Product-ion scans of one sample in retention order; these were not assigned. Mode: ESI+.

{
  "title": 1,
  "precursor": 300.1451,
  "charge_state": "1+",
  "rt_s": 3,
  "masses": [106.056,114.129,138.114,149.105,158.127,162.089,197.106,199.081,207.173,211.098,214.102,222.115,224.227,240.062,241.997,254.210,259.021,268.225,282.216,283.285],
  "heights": [75,114,54,21,32,29,24,48,38,30,30,52,48,40,22,97,72,32,521,999]
}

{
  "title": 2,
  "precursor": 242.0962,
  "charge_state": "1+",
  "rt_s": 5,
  "masses": [66.971,82.951,98.066,110.137,112.104,115.071,123.131,151.872,155.091,157.083,158.164,164.098,166.104,166.954,173.955,176.845,178.044,182.181,182.990,184.015,196.107,198.227,200.052,206.197,214.196,215.136],
  "heights": [65,148,54,368,118,49,230,133,89,221,96,75,155,102,159,156,315,999,45,504,146,202,277,168,282,124]
}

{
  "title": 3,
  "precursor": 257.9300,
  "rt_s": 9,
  "masses": [82.030,98.077,106.033,170.177,172.017,173.157,181.182,182.997,184.211,186.999,192.173,197.029,197.958,202.221,202.902,210.011,214.263,216.220,221.934,229.255,240.191,241.140,243.909],
  "heights": [70,31,155,148,33,73,41,33,36,58,45,94,82,115,37,105,73,131,177,110,999,376,96]
}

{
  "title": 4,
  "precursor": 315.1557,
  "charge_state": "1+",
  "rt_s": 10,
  "masses": [153.010,157.064,182.997,183.848,187.047,201.001,209.101,210.167,211.203,215.063,218.929,223.255,226.918,250.196,255.219,256.104,257.263,258.300,264.876,269.237,271.088,273.131,279.152,279.948,286.069,288.206,297.066,298.327],
  "heights": [34,73,86,35,147,54,93,70,119,121,160,59,88,56,252,73,164,92,52,296,480,55,102,197,45,45,999,470]
}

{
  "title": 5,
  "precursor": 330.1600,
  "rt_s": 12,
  "masses": [74.971,86.100,118.022,129.108,131.078,153.063,165.895,182.130,186.104,187.163,198.040,199.148,207.096,212.153,213.141,229.766,231.973,245.103,254.059,256.251,268.270,271.173,272.183,273.077,283.041,295.971,312.298,313.104],
  "heights": [83,109,56,80,83,55,58,63,219,87,70,134,999,121,54,65,81,198,79,160,153,269,461,62,58,61,541,603]
}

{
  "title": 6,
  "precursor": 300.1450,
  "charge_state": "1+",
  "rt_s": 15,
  "masses": [113.069,140.139,156.108,168.196,172.160,175.992,186.117,200.160,211.198,223.171,232.022,240.181,240.942,242.209,256.169,263.121,282.213,283.165],
  "heights": [115,34,31,92,30,26,36,26,47,46,33,71,22,70,22,53,380,999]
}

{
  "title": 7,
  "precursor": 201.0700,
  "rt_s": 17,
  "masses": [100.137,101.085,113.988,115.137,120.934,141.994,154.985,159.831,171.170,173.168,184.114],
  "heights": [114,151,49,267,193,35,81,999,66,471,73]
}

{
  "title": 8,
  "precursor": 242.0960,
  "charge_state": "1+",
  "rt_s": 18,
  "masses": [71.092,81.098,111.096,120.959,123.027,124.093,126.081,128.005,141.861,155.103,156.906,166.007,169.070,170.054,179.080,181.140,182.114,201.059,205.156,213.258,223.027,224.113,225.081],
  "heights": [35,237,205,172,61,34,271,66,55,112,51,45,168,152,99,507,415,305,63,49,153,999,225]
}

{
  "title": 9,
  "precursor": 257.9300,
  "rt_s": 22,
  "masses": [86.981,88.049,112.067,125.012,131.063,138.843,142.011,156.163,158.812,164.004,170.072,172.970,183.222,185.941,197.244,198.002,199.136,202.188,213.109,213.971,215.125,217.047,220.212,223.182,225.158,229.064,241.215,242.230],
  "heights": [110,122,111,154,264,142,62,436,38,56,349,133,32,62,29,162,289,88,96,221,92,205,133,51,42,82,999,60]
}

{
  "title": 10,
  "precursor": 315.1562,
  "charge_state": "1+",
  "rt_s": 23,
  "masses": [98.977,110.104,121.149,130.124,137.164,139.101,144.937,152.068,183.177,187.040,193.804,203.091,225.275,228.280,241.273,243.181,251.178,254.209,255.146,256.030,257.107,259.216,269.047,271.305,272.820,280.137,297.201,298.187],
  "heights": [127,107,81,65,117,128,162,71,183,564,70,70,183,116,81,78,126,167,492,117,999,180,493,145,234,304,889,585]
}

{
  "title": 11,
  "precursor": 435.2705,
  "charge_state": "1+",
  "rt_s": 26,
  "masses": [210.834,213.025,227.091,292.265,315.926,322.877,324.970,325.944,335.284,336.991,337.861,341.173,347.204,350.898,355.945,357.356,359.223,361.170,375.262,376.158,376.997,390.873,408.162,417.104,418.082,418.945,423.735,427.411],
  "heights": [113,113,80,88,143,342,216,93,88,208,168,113,206,372,105,76,88,171,199,174,250,117,94,999,520,86,448,228]
}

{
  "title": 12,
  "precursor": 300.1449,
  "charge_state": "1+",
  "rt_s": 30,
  "masses": [75.108,114.017,122.923,156.044,166.165,179.098,179.950,183.066,200.137,211.139,212.103,213.183,223.060,229.118,230.123,237.139,240.095,241.105,251.109,252.278,258.204,263.147,282.109,283.062],
  "heights": [128,21,21,28,66,28,36,42,21,59,37,110,81,29,27,57,195,50,22,38,40,25,889,999]
}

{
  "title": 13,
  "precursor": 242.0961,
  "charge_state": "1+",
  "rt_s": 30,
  "masses": [106.065,196.079,201.069,242.096],
  "heights": [17,6,14,999]
}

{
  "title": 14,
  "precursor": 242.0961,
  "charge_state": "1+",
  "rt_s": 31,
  "masses": [94.943,102.093,111.957,149.018,167.135,172.067,181.085,182.198,184.090,185.153,199.098,206.234,213.902,224.075,225.119],
  "heights": [71,50,90,117,46,40,41,171,92,97,62,240,226,999,441]
}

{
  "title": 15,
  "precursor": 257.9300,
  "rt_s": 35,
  "masses": [59.070,101.002,139.932,149.178,156.133,168.149,169.071,170.128,188.079,198.043,198.999,213.011,214.247,216.951,223.161,229.292,230.172,239.802,241.038],
  "heights": [100,98,93,89,192,46,58,146,31,73,132,61,53,95,67,60,35,999,795]
}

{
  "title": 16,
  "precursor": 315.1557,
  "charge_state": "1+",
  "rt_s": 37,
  "masses": [113.083,151.102,181.122,185.165,187.070,187.930,210.181,211.062,212.262,227.100,228.091,229.061,233.224,237.208,240.263,243.111,244.242,253.020,254.177,255.182,256.065,257.098,265.122,269.168,270.163,273.239,297.268,298.340],
  "heights": [113,32,33,41,116,33,46,113,162,39,110,87,71,91,62,27,114,33,25,228,241,251,102,197,50,28,999,42]
}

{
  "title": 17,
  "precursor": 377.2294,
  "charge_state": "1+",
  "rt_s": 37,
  "masses": [91.103,97.898,128.953,144.063,232.784,256.890,260.863,266.302,274.891,278.075,278.851,292.876,296.864,316.821,334.829,340.826,358.836,360.113],
  "heights": [89,101,154,202,128,409,603,98,112,89,771,241,999,238,223,304,136,187]
}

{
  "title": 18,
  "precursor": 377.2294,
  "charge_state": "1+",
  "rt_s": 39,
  "masses": [141.897,149.127,169.031,209.047,227.033,247.115,250.808,255.026,262.997,265.134,266.885,280.024,283.088,286.987,287.924,289.307,309.054,316.964,317.807,319.029,332.806,335.135,336.074,342.058,345.205,350.041,359.003,359.938],
  "heights": [39,40,39,117,67,56,38,62,60,58,89,75,71,65,56,43,70,430,41,130,59,95,58,72,41,129,999,267]
}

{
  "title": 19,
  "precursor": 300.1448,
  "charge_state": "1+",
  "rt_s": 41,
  "masses": [66.936,84.036,106.081,112.020,114.053,156.033,195.081,196.206,198.113,212.179,213.172,216.141,226.009,228.141,230.075,240.004,241.058,241.805,246.114,256.215,258.308,258.949,264.026,265.140,268.205,282.156,283.182,283.931],
  "heights": [31,52,59,35,31,48,133,38,32,254,43,91,80,195,29,368,156,48,80,75,67,38,133,104,75,999,754,103]
}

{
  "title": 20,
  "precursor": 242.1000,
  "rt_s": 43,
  "masses": [106.065,201.069,242.096],
  "heights": [10,8,999]
}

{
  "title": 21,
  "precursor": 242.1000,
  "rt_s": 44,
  "masses": [98.105,111.069,113.070,115.058,125.903,128.082,137.000,150.074,151.165,157.033,167.155,171.198,174.218,182.224,185.132,196.213,197.097,199.870,209.077,212.167],
  "heights": [298,161,213,223,304,269,315,301,600,343,322,427,217,396,132,285,342,999,171,317]
}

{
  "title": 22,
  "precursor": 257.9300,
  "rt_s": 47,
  "masses": [73.093,88.019,88.965,123.164,127.987,128.974,134.909,141.166,142.091,152.078,153.883,156.205,169.197,170.078,171.955,184.200,197.017,198.161,198.947,202.122,211.055,223.899,241.268,242.264],
  "heights": [57,170,59,95,103,41,130,177,81,37,53,240,159,206,23,155,190,174,82,120,130,30,999,78]
}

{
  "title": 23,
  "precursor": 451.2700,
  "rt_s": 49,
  "masses": [135.997,137.969,185.082,245.164,267.271,281.150,284.978,296.181,297.127,316.967,332.847,335.349,349.095,352.903,364.947,365.939,366.764,378.998,380.121,391.131,402.193,407.108,407.986,410.117,415.071,419.040,433.135,434.159],
  "heights": [90,107,74,156,162,129,154,179,111,233,128,139,93,176,189,384,106,230,143,232,87,346,120,249,225,312,999,558]
}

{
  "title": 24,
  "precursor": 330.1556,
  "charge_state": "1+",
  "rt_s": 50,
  "masses": [116.053,116.974,124.087,128.954,145.104,154.200,157.149,165.114,186.058,207.124,258.098,260.867,264.179,276.848,330.155],
  "heights": [17,6,17,20,77,5,6,15,123,24,8,6,5,6,999]
}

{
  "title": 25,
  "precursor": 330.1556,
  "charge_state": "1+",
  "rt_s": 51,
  "masses": [116.122,125.022,159.127,185.995,207.231,208.098,213.218,242.153,244.942,249.156,250.974,252.130,252.969,256.242,258.282,268.251,270.115,271.113,272.217,272.960,284.229,286.043,288.004,295.147,299.148,312.229,313.134,318.806],
  "heights": [220,140,89,76,806,95,150,184,470,121,82,75,227,228,206,148,171,242,916,94,98,217,93,133,110,999,155,105]
}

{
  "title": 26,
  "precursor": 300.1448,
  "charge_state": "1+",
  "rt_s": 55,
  "masses": [74.947,88.091,107.116,140.034,153.098,193.003,195.203,197.033,201.018,208.018,213.049,217.140,220.200,225.069,226.162,240.898,241.730,244.176,254.306,257.051,264.175,265.230,272.037,282.245,283.096,283.786],
  "heights": [33,29,26,47,23,100,50,42,72,61,48,53,51,133,34,391,30,63,57,143,22,75,27,999,755,77]
}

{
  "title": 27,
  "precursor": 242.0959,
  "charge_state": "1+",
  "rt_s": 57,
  "masses": [106.065,196.079,201.069,242.096],
  "heights": [16,5,15,999]
}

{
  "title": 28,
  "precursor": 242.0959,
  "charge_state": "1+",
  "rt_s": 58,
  "masses": [81.117,97.083,113.113,128.137,142.080,154.998,158.101,181.212,188.066,192.124,197.954,200.052,200.932,208.152,208.905,211.135,213.065,213.951,218.198,224.170,225.037],
  "heights": [311,54,212,84,266,134,206,213,58,111,297,761,229,90,162,266,108,159,61,999,402]
}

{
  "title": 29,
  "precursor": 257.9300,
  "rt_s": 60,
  "masses": [89.090,92.950,144.165,145.103,157.940,159.077,171.176,182.138,186.029,194.102,198.121,214.141,215.118,223.149,225.114,226.211,234.287,239.191,240.248,241.264,242.195,250.101],
  "heights": [26,23,61,26,61,23,44,30,25,25,214,45,53,66,36,56,56,412,999,292,36,25]
}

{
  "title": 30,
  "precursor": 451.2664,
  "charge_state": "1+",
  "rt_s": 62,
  "masses": [211.249,235.082,265.078,293.217,313.332,323.303,331.134,337.109,347.306,349.386,353.164,363.264,366.070,366.763,387.944,390.991,392.059,393.178,405.456,406.904,415.175,416.268,419.414,420.981,421.765,424.143,433.158,434.055],
  "heights": [131,271,284,137,188,164,130,185,316,280,177,120,530,245,423,670,584,560,267,458,191,428,205,324,503,489,999,279]
}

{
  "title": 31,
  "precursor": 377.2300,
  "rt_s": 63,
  "masses": [111.970,137.043,152.023,211.138,222.077,237.173,246.165,275.027,276.196,278.798,281.087,285.181,287.917,302.046,316.857,317.856,318.978,323.248,331.307,332.916,333.862,335.219,340.080,341.183,349.917,358.879,360.209,369.284],
  "heights": [37,55,67,129,44,37,43,39,50,91,54,43,114,86,392,109,91,55,58,36,65,82,57,79,48,999,279,111]
}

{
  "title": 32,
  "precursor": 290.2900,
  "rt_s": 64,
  "masses": [111.049,128.920,165.939,167.035,169.053,185.053,194.033,204.236,205.031,227.092,230.162,231.056,231.881,244.113,245.137,246.152,255.214,262.175,263.167,272.075,273.107,274.021],
  "heights": [23,25,33,20,137,35,33,22,70,245,51,145,38,36,48,86,22,36,27,273,999,53]
}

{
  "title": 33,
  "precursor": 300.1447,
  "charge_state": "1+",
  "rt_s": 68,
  "masses": [100.056,111.119,123.095,138.936,168.120,186.225,199.094,200.155,205.165,212.035,214.929,218.864,223.124,237.192,240.148,241.185,242.181,254.217,256.294,259.244,265.286,268.292,282.342,283.133,283.882],
  "heights": [59,74,98,73,81,155,116,97,59,86,217,76,37,248,272,159,92,107,89,21,69,78,999,872,59]
}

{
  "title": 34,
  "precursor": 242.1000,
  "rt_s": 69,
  "masses": [106.065,201.069,242.096],
  "heights": [9,7,999]
}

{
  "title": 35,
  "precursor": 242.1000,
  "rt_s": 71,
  "masses": [80.098,81.015,100.119,111.125,113.144,137.166,142.029,151.189,156.133,157.038,166.180,184.147,196.205,197.043,199.249,212.107,216.044,224.077,225.037],
  "heights": [43,194,48,121,58,172,33,92,69,53,124,272,155,36,95,143,28,999,520]
}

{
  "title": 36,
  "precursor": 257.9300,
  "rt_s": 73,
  "masses": [83.093,155.957,170.130,184.169,194.080,197.954,198.921,211.856,215.055,217.074,224.926,226.261,229.093,239.238,240.171,241.275],
  "heights": [40,102,196,81,52,139,96,39,87,41,67,39,63,146,999,499]
}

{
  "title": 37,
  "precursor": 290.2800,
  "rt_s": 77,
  "masses": [122.943,155.178,167.130,169.020,184.992,188.948,194.172,226.829,230.287,231.129,233.079,248.230,252.293,255.087,273.109,274.114],
  "heights": [24,32,26,118,23,25,21,163,33,30,21,67,38,36,999,42]
}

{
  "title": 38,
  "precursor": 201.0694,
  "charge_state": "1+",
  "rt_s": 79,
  "masses": [84.061,88.109,126.979,129.103,142.162,159.010,159.976,161.049,173.148,183.118,184.183],
  "heights": [39,999,290,40,56,201,298,62,139,964,98]
}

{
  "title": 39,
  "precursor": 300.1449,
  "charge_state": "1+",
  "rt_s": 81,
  "masses": [97.981,114.000,121.147,126.033,126.913,128.137,138.897,141.029,156.051,197.093,203.000,208.267,213.256,221.769,222.963,229.233,236.005,241.048,247.248,251.217,254.082,256.129,264.208,264.928,268.110,281.100,282.003,283.092],
  "heights": [52,49,83,157,44,83,96,41,139,69,50,41,55,35,37,38,73,77,165,52,58,48,38,182,260,66,449,999]
}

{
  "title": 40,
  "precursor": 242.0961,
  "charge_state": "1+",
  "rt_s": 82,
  "masses": [106.065,171.113,201.069,242.096],
  "heights": [17,6,15,999]
}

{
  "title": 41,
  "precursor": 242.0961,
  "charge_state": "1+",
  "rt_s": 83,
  "masses": [123.017,126.056,137.127,142.836,145.114,153.832,156.901,158.191,160.021,169.153,182.053,182.993,194.194,195.117,196.120,201.061,210.122,214.199,224.105,225.242],
  "heights": [305,106,76,63,134,91,54,127,227,210,557,162,78,247,307,88,43,63,999,475]
}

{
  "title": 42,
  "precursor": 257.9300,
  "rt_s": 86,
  "masses": [84.092,86.980,111.077,172.070,180.976,194.166,196.057,198.108,200.157,202.200,203.118,211.116,211.995,215.078,216.276,216.884,226.131,229.218,230.118,239.178,240.177,241.210],
  "heights": [30,50,25,24,29,33,27,232,39,40,59,146,58,223,61,147,21,50,62,121,999,418]
}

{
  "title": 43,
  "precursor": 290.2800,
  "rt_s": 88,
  "masses": [113.085,129.047,158.091,161.137,166.156,169.070,227.162,230.054,232.166,234.165,237.111,245.200,247.282,248.125,249.031,254.181,273.117],
  "heights": [28,87,73,22,22,133,249,44,37,33,22,23,23,59,23,23,999]
}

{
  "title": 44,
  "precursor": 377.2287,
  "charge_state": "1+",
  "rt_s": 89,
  "masses": [110.991,128.953,142.948,144.064,211.197,256.892,260.862,261.043,270.721,274.891,278.851,278.879,279.976,296.863,298.821,316.819,334.830,336.193,340.829,357.275],
  "heights": [72,126,128,147,78,334,747,117,73,111,890,238,101,999,70,318,181,94,271,83]
}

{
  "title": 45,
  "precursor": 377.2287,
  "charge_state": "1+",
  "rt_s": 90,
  "masses": [89.084,129.159,141.023,149.184,154.015,191.148,197.143,205.036,207.096,211.127,230.222,236.137,246.224,255.206,261.062,268.302,278.897,281.871,289.106,306.319,316.925,317.943,331.234,333.063,336.353,349.960,358.918,359.883],
  "heights": [28,30,37,50,80,88,32,37,36,66,48,46,32,96,28,48,145,40,38,43,426,84,57,48,82,99,999,75]
}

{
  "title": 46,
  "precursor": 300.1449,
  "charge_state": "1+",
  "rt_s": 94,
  "masses": [93.012,95.037,164.946,168.149,169.043,180.898,186.207,188.154,199.945,208.105,210.143,212.082,237.099,240.149,243.963,258.846,264.053,272.128,282.219,283.189,284.129],
  "heights": [27,45,51,61,46,23,46,25,27,49,72,27,36,93,29,63,20,173,571,999,129]
}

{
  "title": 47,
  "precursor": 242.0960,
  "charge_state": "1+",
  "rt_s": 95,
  "masses": [106.065,186.059,196.080,201.069,214.088,224.087,242.096],
  "heights": [16,5,7,14,5,6,999]
}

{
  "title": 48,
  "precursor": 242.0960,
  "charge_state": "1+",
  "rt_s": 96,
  "masses": [86.083,88.095,99.022,110.969,123.106,127.006,129.019,143.135,166.201,168.155,169.074,173.021,181.080,182.109,183.030,183.976,192.057,196.852,197.935,198.952,199.926,201.006,205.102,223.149,224.232,225.249],
  "heights": [75,39,87,35,22,32,79,56,56,107,54,26,25,201,39,93,132,57,58,23,89,167,71,71,999,279]
}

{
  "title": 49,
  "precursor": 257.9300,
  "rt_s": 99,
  "masses": [95.016,114.104,125.993,156.203,158.051,169.978,171.108,180.128,181.107,186.210,188.183,197.244,197.926,200.251,204.949,229.203,239.218,240.207,241.226],
  "heights": [43,120,21,38,74,35,26,34,39,139,42,93,290,87,34,77,125,999,642]
}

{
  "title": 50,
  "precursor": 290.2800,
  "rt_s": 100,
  "masses": [143.055,147.918,149.146,167.170,169.079,185.155,187.072,189.082,200.002,206.020,226.959,230.185,231.138,244.183,248.040,258.055,272.143,273.207,274.153],
  "heights": [29,35,23,35,108,29,65,28,34,36,130,118,34,26,182,56,211,999,22]
}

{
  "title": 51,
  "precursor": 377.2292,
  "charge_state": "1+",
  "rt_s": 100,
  "masses": [95.054,96.012,142.949,144.063,161.992,192.902,213.872,217.047,256.892,260.862,261.043,274.891,278.851,279.059,290.003,296.863,316.819,340.828,358.832],
  "heights": [83,76,114,234,96,78,109,63,312,698,93,215,836,90,88,999,436,371,103]
}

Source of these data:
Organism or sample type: Homo sapiens
Acquired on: LTQ Velos ETD
Study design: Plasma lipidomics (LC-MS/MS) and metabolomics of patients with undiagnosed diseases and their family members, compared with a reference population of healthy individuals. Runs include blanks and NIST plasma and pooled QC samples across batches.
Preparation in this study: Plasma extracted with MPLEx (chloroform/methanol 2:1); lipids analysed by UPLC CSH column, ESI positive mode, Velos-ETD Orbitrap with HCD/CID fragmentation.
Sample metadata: method: LC-MS/MS lipidomics, positive mode; material: blood plasma; clinical group: undiagnosed disease network participant (proband or relative)
Title: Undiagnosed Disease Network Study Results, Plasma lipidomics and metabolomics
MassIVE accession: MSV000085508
